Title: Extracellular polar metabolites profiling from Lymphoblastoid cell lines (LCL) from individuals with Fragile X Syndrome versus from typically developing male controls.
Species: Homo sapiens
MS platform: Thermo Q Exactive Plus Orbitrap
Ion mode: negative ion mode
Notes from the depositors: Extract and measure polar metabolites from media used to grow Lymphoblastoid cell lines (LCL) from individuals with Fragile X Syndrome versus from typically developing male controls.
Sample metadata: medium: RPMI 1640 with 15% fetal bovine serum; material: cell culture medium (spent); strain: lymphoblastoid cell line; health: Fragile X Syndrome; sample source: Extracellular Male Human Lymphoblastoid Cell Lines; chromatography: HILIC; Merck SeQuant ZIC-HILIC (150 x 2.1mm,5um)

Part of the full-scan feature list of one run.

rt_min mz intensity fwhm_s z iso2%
0.19 117.020 1.7e5 4 - -
0.21 136.998 6.7e4 12 - -
0.21 119.043 5.6e4 18 - -
0.21 215.105 5.6e4 6 - -
0.21 199.098 5.4e4 13 - -
0.21 214.109 5.1e4 7 - -
0.21 176.093 4.9e4 16 - -
0.21 164.057 4.8e4 13 - -
0.21 121.003 4.6e4 12 - -
0.21 192.088 4.5e4 9 - -
0.28 117.019 1.9e5 6 - -
0.28 134.054 5.0e4 12 - -
0.28 168.077 4.6e4 10 - -
0.28 152.082 4.3e4 13 - -
0.33 153.991 4.5e4 26 - -
0.38 117.020 1.1e5 7 - -
0.38 135.044 4.5e4 16 - -
0.40 136.997 5.3e4 7 - -
0.48 117.020 1.2e5 6 - -
0.55 113.023 4.4e4 26 - -
0.60 220.084 5.0e4 7 - -
0.62 215.093 8.3e4 60 - -
0.62 120.032 6.6e4 16 - -
0.62 149.071 5.4e4 42 - -
0.62 170.071 5.4e4 42 - -
0.62 199.098 4.5e4 10 - -
0.65 181.051 5.3e4 12 - -
0.65 163.050 4.7e4 18 - -
0.67 255.100 1.2e5 23 - -
0.67 241.084 1.1e5 10 1 -
0.67 199.081 7.3e4 31 - -
0.67 217.084 6.1e4 22 - -
0.67 168.077 5.2e4 28 - -
0.67 174.086 5.1e4 18 - -
0.67 178.081 5.0e4 6 - -
0.67 96.976 4.8e4 6 - -
0.67 208.062 4.8e4 23 - -
0.67 205.109 4.4e4 6 - -
0.70 106.048 7.6e4 28 - -
0.70 219.088 6.4e4 23 - -
0.70 148.070 5.7e4 36 - -
0.70 85.003 4.6e4 7 - -
0.70 175.025 4.6e4 20 - -
0.70 84.044 4.4e4 42 - -
0.72 112.014 4.6e4 18 - -
0.75 119.043 7.3e4 23 - -
0.75 192.077 5.6e4 22 - -
0.75 186.041 5.3e4 25 - -
0.77 94.003 2.9e5 25 - -
0.77 164.046 2.5e5 67 - -
0.77 117.020 2.5e5 18 - -
0.77 104.024 1.8e5 16 - -
0.77 115.014 1.2e5 22 - -
0.77 97.003 1.1e5 25 - -
0.77 126.030 9.6e4 19 - -
0.77 187.073 9.5e4 25 - -
0.77 76.987 8.1e4 12 - -
0.77 174.041 7.9e4 19 - -
0.77 126.019 7.8e4 50 - -
0.77 119.048 6.2e4 55 - -
0.77 152.082 6.1e4 20 - -
0.77 197.057 6.0e4 18 - -
0.77 214.109 5.5e4 25 - -
0.77 164.057 5.4e4 7 - -
0.77 176.065 5.4e4 19 - -
0.77 194.056 5.4e4 16 - -
0.77 190.081 4.8e4 6 - -
0.77 185.118 4.6e4 15 - -
0.77 93.019 4.5e4 9 - -
0.82 110.999 7.6e4 77 - -
0.84 180.077 9.7e4 60 - -
0.84 106.043 9.2e4 26 - -
0.84 131.060 5.7e4 29 - -
0.84 110.071 5.1e4 35 - -
0.87 159.893 4.5e4 7 - -
0.89 106.036 7.5e4 22 - -
0.89 188.939 5.9e4 51 - -
0.89 186.067 5.2e4 23 - -
0.89 257.079 4.7e4 6 - -
0.92 117.020 1.6e5 6 - -
0.92 188.093 1.3e5 28 - -
0.92 176.082 1.3e5 25 - -
0.92 189.041 7.8e4 67 - -
0.92 217.084 6.5e4 6 - -
0.92 215.057 6.2e4 23 - -
0.92 107.060 5.8e4 34 - -
0.92 215.105 5.7e4 19 - -
0.92 164.065 5.5e4 22 - -
0.92 147.075 5.4e4 10 - -
0.92 176.093 5.2e4 9 - -
0.92 216.052 4.9e4 23 - -
0.92 136.997 4.9e4 9 - -
0.92 163.050 4.8e4 9 - -
0.92 195.067 4.8e4 28 - -
0.92 245.116 4.4e4 6 - -
0.92 190.081 4.4e4 16 - -
0.94 112.003 5.7e4 47 - -
0.94 182.056 5.5e4 15 - -
0.94 206.068 4.3e4 7 - -
1.01 76.987 6.0e4 22 - -
1.01 124.039 5.2e4 91 - -
1.04 72.992 6.3e4 35 - -
1.04 152.082 5.8e4 20 - -
1.04 124.059 5.1e4 53 - -
1.04 85.003 4.3e4 16 - -
1.06 117.020 2.0e5 9 - -
1.06 142.040 1.5e5 15 - -
1.06 205.073 1.4e5 58 - -
1.06 201.089 1.1e5 32 - -
1.06 160.070 7.6e4 41 - -
1.06 178.073 7.3e4 25 - -
1.06 146.046 7.2e4 38 - -
1.06 96.044 6.2e4 82 - -
1.06 124.014 5.6e4 25 - -
1.06 83.032 5.6e4 22 - -
1.06 129.045 5.5e4 12 - -
1.06 179.093 5.5e4 25 - -
1.06 127.014 5.5e4 6 - -
1.06 176.093 5.5e4 37 - -
1.06 175.098 5.0e4 10 - -
1.06 244.120 4.9e4 6 - -
1.06 92.013 4.6e4 6 - -
1.06 188.082 4.6e4 12 - -
1.06 167.045 4.5e4 6 - -
1.06 256.095 4.4e4 4 - -
1.09 172.070 1.1e5 57 - -
1.09 132.039 1.1e5 63 - -
1.09 149.054 8.0e4 26 - -
1.09 207.088 7.7e4 20 - -
1.09 121.003 6.4e4 34 - -
1.09 164.057 6.4e4 26 - -
1.09 180.041 5.9e4 55 - -
1.09 227.068 5.5e4 38 - -
1.09 139.061 5.5e4 31 - -
1.09 168.077 5.3e4 7 - -
1.09 192.077 4.8e4 19 - -
1.09 135.044 4.8e4 20 - -
1.09 181.051 4.6e4 15 - -
1.09 166.025 4.4e4 19 - -
1.09 108.933 4.3e4 25 - -
1.11 164.065 5.9e4 37 - -
1.11 186.066 4.5e4 7 - -
1.16 117.020 1.7e5 6 - -
1.18 126.030 6.7e4 22 - -
1.18 112.014 5.1e4 6 - -
1.18 126.055 4.6e4 22 - -
1.21 179.988 4.4e4 31 - -
1.23 136.998 5.8e4 15 - -
1.28 117.020 2.5e5 19 - -
1.28 76.003 2.4e5 13 - -
1.28 174.078 2.3e5 66 - -
1.28 243.100 1.5e5 21 - -
1.28 115.014 1.2e5 12 - -
1.28 185.046 1.2e5 26 - -
1.28 253.084 9.6e4 6 - -
1.28 100.998 8.1e4 22 - -
1.28 84.019 8.1e4 12 - -
1.28 135.038 7.8e4 55 - -
1.28 147.055 7.8e4 54 - -
1.28 151.070 7.5e4 26 - -
1.28 197.057 7.4e4 32 - -
1.28 122.054 7.3e4 66 - -
1.28 253.121 6.4e4 45 - -
1.28 195.067 6.0e4 19 - -
1.28 93.027 6.0e4 32 - -
1.28 194.056 5.9e4 26 - -
1.28 182.056 5.3e4 19 - -
1.28 127.014 5.0e4 12 - -
1.28 91.012 4.9e4 13 - -
1.28 85.039 4.6e4 15 - -
1.28 201.041 4.6e4 34 - -
1.28 308.127 4.5e4 6 - -
1.28 265.121 4.4e4 6 - -
1.31 158.054 9.2e4 35 - -
1.31 106.036 6.9e4 6 - -
1.31 214.109 6.6e4 35 - -
1.31 84.044 4.7e4 28 - -
1.33 72.008 4.4e4 55 - -
1.38 94.037 5.7e4 58 - -
1.38 215.068 5.1e4 9 - -
1.38 153.991 4.3e4 58 - -
1.40 186.067 4.9e4 10 - -
1.43 136.998 5.9e4 9 - -
1.48 108.032 9.2e4 103 - -
1.48 84.019 7.9e4 13 - -
1.48 106.043 6.9e4 7 - -
1.48 199.081 5.6e4 16 - -
1.48 149.071 5.2e4 22 - -
1.48 92.013 4.9e4 26 - -
1.48 155.045 4.8e4 15 - -
1.48 176.065 4.5e4 25 - -
1.48 175.025 4.4e4 19 - -
1.50 98.023 4.2e5 42 - -
1.50 144.019 8.5e4 58 - -
1.50 100.998 7.7e4 23 - -
1.50 123.066 6.8e4 18 - -
1.50 72.992 6.1e4 29 - -
1.50 163.069 5.6e4 32 - -
1.50 113.023 5.4e4 74 - -
1.50 112.014 5.1e4 18 - -
